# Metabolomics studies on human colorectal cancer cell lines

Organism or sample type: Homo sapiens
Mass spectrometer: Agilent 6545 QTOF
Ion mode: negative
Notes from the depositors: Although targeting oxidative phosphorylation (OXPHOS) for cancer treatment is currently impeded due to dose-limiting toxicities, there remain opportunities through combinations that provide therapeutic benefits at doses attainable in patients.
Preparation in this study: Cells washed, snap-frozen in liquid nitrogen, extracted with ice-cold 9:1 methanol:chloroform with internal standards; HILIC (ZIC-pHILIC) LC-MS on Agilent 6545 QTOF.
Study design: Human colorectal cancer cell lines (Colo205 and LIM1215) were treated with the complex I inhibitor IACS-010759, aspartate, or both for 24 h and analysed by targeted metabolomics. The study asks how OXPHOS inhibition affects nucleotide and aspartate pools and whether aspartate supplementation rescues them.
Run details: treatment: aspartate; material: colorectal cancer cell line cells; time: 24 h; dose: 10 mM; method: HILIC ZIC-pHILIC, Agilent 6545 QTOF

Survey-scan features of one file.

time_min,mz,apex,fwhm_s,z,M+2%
29.48,486.134,2.4e3,11,-,-
29.48,451.102,2.2e3,41,-,-
29.48,240.161,2.0e3,7,-,-
29.49,355.078,3.5e3,66,-,-
29.49,257.927,3.4e3,9,-,-
29.49,254.022,3.0e3,5,-,-
29.49,137.940,2.9e3,10,-,-
29.49,358.879,2.4e3,57,-,-
29.49,298.157,2.3e3,21,-,-
29.49,513.189,2.3e3,11,-,-
29.49,630.014,2.2e3,17,-,-
29.49,716.603,2.1e3,20,-,-
29.49,500.837,2.1e3,10,-,-
29.49,395.868,2.0e3,7,-,-
29.50,336.919,8.9e3,22,-,-
29.50,397.083,6.1e3,5,-,-
29.50,326.034,4.6e3,14,-,-
29.50,396.887,3.6e3,12,-,-
29.50,326.207,3.2e3,82,-,-
29.50,388.890,2.4e3,10,-,-
29.50,617.164,2.3e3,15,-,-
29.51,265.149,4.4e3,61,-,-
29.51,292.891,3.5e3,14,-,-
29.51,474.842,3.1e3,9,-,-
29.51,398.063,3.0e3,66,-,-
29.51,484.904,2.9e3,5,-,-
29.51,335.923,2.4e3,11,-,-
29.51,605.018,2.4e3,17,-,-
29.51,604.141,2.1e3,11,-,-
29.51,174.955,2.0e3,6,-,-
29.51,517.852,2.0e3,8,-,-
29.51,313.171,2.0e3,17,-,-
29.51,622.817,1.9e3,10,-,-
29.53,347.103,5.1e3,106,-,-
29.53,416.111,2.7e3,14,-,-
29.53,471.116,2.3e3,15,-,-
29.53,485.878,2.2e3,11,-,-
29.53,442.870,2.1e3,9,-,-
29.53,626.116,1.9e3,7,-,-
29.54,189.032,4.7e3,11,-,-
29.54,397.867,2.4e3,7,-,-
29.54,327.183,2.2e3,14,-,-
29.55,560.898,3.7e3,5,-,-
29.55,617.104,3.1e3,21,-,-
29.55,426.080,2.3e3,22,-,-
29.55,483.880,2.1e3,14,-,-
29.56,250.977,4.4e3,28,-,-
29.56,257.924,3.5e3,18,-,-
29.56,726.105,3.0e3,28,-,-
29.56,472.118,2.5e3,56,-,-
29.57,265.167,2.9e3,13,-,-
29.57,419.079,2.5e3,29,-,-
29.58,416.088,5.0e3,34,-,-
29.59,111.000,5.5e3,96,-,-
29.59,156.004,4.7e3,86,-,-
29.59,111.013,2.9e3,98,-,-
29.59,166.070,2.3e3,107,-,-
29.62,436.110,7.7e3,16,-,-
29.63,787.182,5.0e3,85,-,-
29.64,594.963,6.4e3,116,-,-
29.64,397.084,4.7e3,18,-,-
29.65,335.036,2.7e3,7,-,-
29.65,347.125,2.4e3,24,-,-
29.66,485.158,2.6e3,9,-,-
29.68,326.054,2.3e3,5,-,-
29.72,472.951,2.1e3,7,-,-
29.73,335.901,2.0e3,3,-,-
29.74,1170.977,9.6e3,133,-,-
29.74,594.989,3.1e3,6,-,-
29.75,617.104,2.2e3,4,-,-
29.77,560.900,4.4e3,8,-,-
29.77,254.002,2.0e3,8,-,-
29.82,224.021,2.5e3,30,-,-
29.82,288.996,2.4e3,7,-,-
29.82,517.064,2.1e3,11,-,-
29.83,331.000,4.7e3,6,-,-
29.83,380.998,3.6e3,18,-,-
29.83,280.904,2.5e3,41,-,-
29.83,388.992,2.1e3,18,-,-
29.83,262.988,2.1e3,30,-,-
29.85,344.063,2.9e3,11,-,-
29.85,288.993,2.1e3,14,-,-
29.85,530.966,2.0e3,20,-,-
29.85,338.993,2.0e3,12,-,-
29.85,438.990,2.0e3,3,-,-
29.88,560.900,4.6e3,8,-,-
29.88,416.112,2.4e3,4,-,-
29.88,93.034,2.3e3,12,-,-
29.90,693.972,2.3e3,39,-,-
29.91,247.456,5.7e3,6,-,-
29.91,235.009,3.0e3,5,-,-
29.91,245.004,2.1e3,14,-,-
29.93,391.116,2.0e3,9,-,-
29.94,380.999,4.1e3,18,-,-
29.94,342.024,3.4e3,70,-,-
29.94,254.016,2.5e3,14,-,-
29.94,445.976,2.2e3,18,-,-
29.94,342.047,2.0e3,7,-,-
29.95,308.150,2.1e3,20,-,-
29.97,268.029,3.2e3,66,-,-
